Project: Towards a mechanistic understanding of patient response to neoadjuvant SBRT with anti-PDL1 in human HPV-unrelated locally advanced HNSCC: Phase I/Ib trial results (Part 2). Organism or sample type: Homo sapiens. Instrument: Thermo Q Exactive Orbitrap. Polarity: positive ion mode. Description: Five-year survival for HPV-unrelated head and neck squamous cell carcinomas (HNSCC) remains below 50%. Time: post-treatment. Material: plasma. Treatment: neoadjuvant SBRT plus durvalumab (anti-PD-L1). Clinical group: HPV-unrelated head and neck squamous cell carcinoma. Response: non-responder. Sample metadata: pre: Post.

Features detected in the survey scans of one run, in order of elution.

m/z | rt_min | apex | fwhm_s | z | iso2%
171.100 | 0.70 | 1.1e5 | 3 | - | -
331.007 | 0.70 | 1.1e5 | 1 | - | -
689.808 | 0.70 | 2.9e5 | 2 | - | -
735.797 | 0.70 | 1.6e5 | 2 | - | -
195.123 | 0.70 | 1.3e5 | 1 | - | -
84.057 | 0.70 | 1.1e5 | 3 | - | -
739.790 | 0.70 | 9.5e4 | 2 | - | -
677.785 | 0.71 | 3.4e5 | 4 | - | -
539.868 | 0.71 | 2.7e5 | 3 | - | -
634.812 | 0.71 | 2.3e5 | 6 | - | -
816.821 | 0.71 | 1.1e5 | 3 | - | -
541.863 | 0.71 | 9.0e4 | 2 | - | -
185.128 | 0.71 | 3.8e4 | 5 | - | -
377.377 | 0.71 | 2.4e5 | 4 | 2 | -
633.752 | 0.71 | 1.7e5 | 4 | - | -
444.852 | 0.71 | 1.2e5 | 6 | - | -
746.828 | 0.71 | 5.9e4 | 2 | - | -
81.070 | 0.71 | 4.6e4 | 3 | - | -
75.063 | 0.72 | 2.1e5 | 10 | - | -
97.076 | 0.72 | 1.6e5 | 11 | - | -
70.013 | 0.72 | 4.0e4 | 2 | - | -
131.534 | 0.72 | 1.5e5 | 1 | - | -
122.547 | 0.72 | 1.3e5 | 2 | - | -
375.878 | 0.72 | 9.7e4 | 3 | - | -
486.864 | 0.72 | 8.7e4 | 4 | - | -
234.052 | 0.72 | 5.0e4 | 3 | - | -
586.804 | 0.72 | 4.9e4 | 2 | - | -
554.756 | 0.72 | 4.8e4 | 2 | - | -
124.087 | 0.72 | 4.6e4 | 6 | - | -
718.699 | 0.72 | 4.1e4 | 6 | - | -
94.065 | 0.72 | 3.5e4 | 2 | - | -
148.039 | 0.73 | 3.7e5 | 3 | - | -
219.040 | 0.73 | 3.2e5 | 4 | 1 | -
272.951 | 0.73 | 2.9e5 | 3 | - | -
367.892 | 0.73 | 2.6e5 | 4 | 2 | -
187.050 | 0.73 | 2.3e5 | 3 | - | -
317.948 | 0.73 | 1.7e5 | 4 | - | -
300.946 | 0.73 | 1.4e5 | 3 | - | -
314.962 | 0.73 | 1.2e5 | 4 | - | -
319.941 | 0.73 | 1.1e5 | 3 | - | -
643.236 | 0.73 | 1.1e5 | 2 | - | -
188.058 | 0.73 | 1.0e5 | 3 | - | -
112.020 | 0.73 | 9.2e4 | 1 | - | -
468.853 | 0.73 | 8.5e4 | 3 | - | -
75.080 | 0.73 | 8.2e4 | 5 | - | -
159.055 | 0.73 | 7.7e4 | 3 | - | -
219.076 | 0.73 | 5.9e4 | 3 | - | -
274.967 | 0.73 | 3.1e4 | 2 | - | -
191.057 | 0.73 | 2.9e4 | 3 | - | -
189.066 | 0.73 | 2.9e5 | 4 | - | -
687.829 | 0.73 | 2.1e5 | 7 | - | -
426.843 | 0.73 | 1.6e5 | 3 | - | -
401.994 | 0.73 | 1.6e5 | 4 | - | -
359.903 | 0.73 | 1.4e5 | 3 | - | -
313.426 | 0.73 | 1.1e5 | 2 | - | -
376.878 | 0.73 | 1.0e5 | 7 | - | -
148.063 | 0.73 | 9.9e4 | 2 | - | -
445.861 | 0.73 | 8.4e4 | 3 | - | -
215.045 | 0.73 | 8.4e4 | 2 | - | -
403.850 | 0.73 | 6.8e4 | 4 | - | -
118.052 | 0.73 | 6.5e4 | 3 | - | -
146.047 | 0.73 | 6.2e4 | 3 | - | -
399.856 | 0.73 | 5.7e4 | 2 | - | -
148.023 | 0.73 | 5.6e4 | 5 | - | -
228.232 | 0.73 | 3.9e4 | 2 | - | -
117.079 | 0.73 | 3.4e4 | 3 | - | -
369.351 | 0.73 | 3.3e4 | 3 | - | -
158.081 | 0.73 | 2.6e4 | 2 | - | -
673.813 | 0.74 | 2.5e5 | 3 | - | -
487.871 | 0.74 | 2.4e5 | 4 | - | -
174.042 | 0.74 | 6.0e4 | 3 | - | -
639.768 | 0.74 | 4.5e4 | 3 | - | -
122.060 | 0.74 | 4.4e4 | 10 | - | -
342.956 | 0.75 | 2.2e5 | 4 | - | -
657.819 | 0.75 | 2.0e5 | 4 | - | -
85.065 | 0.75 | 4.6e4 | 4 | - | -
641.738 | 0.75 | 4.4e4 | 2 | - | -
196.091 | 0.75 | 4.3e4 | 60 | - | -
292.913 | 0.76 | 8.1e4 | 3 | - | -
158.154 | 0.76 | 5.5e4 | 14 | - | -
717.700 | 0.76 | 1.4e5 | 7 | - | -
659.744 | 0.76 | 6.4e4 | 2 | - | -
757.726 | 0.76 | 4.2e4 | 3 | - | -
94.045 | 0.77 | 2.4e5 | 6 | - | -
716.699 | 0.77 | 8.8e4 | 3 | - | -
110.522 | 0.77 | 4.7e4 | 7 | - | -
747.698 | 0.77 | 4.3e4 | 3 | - | -
190.050 | 0.77 | 3.1e4 | 3 | - | -
748.697 | 0.77 | 8.2e4 | 4 | 1 | 47
304.024 | 0.77 | 5.1e4 | 6 | - | -
707.668 | 0.77 | 4.9e4 | 2 | - | -
174.953 | 0.77 | 3.4e4 | 4 | - | -
216.981 | 0.78 | 2.6e5 | 6 | - | -
167.013 | 0.78 | 1.8e5 | 6 | - | -
172.004 | 0.78 | 1.5e5 | 6 | - | -
258.980 | 0.78 | 1.5e5 | 3 | - | -
122.547 | 0.78 | 1.5e5 | 3 | - | -
174.957 | 0.78 | 1.4e5 | 6 | - | -
139.018 | 0.78 | 1.3e5 | 4 | - | -
123.040 | 0.78 | 1.2e5 | 4 | - | -
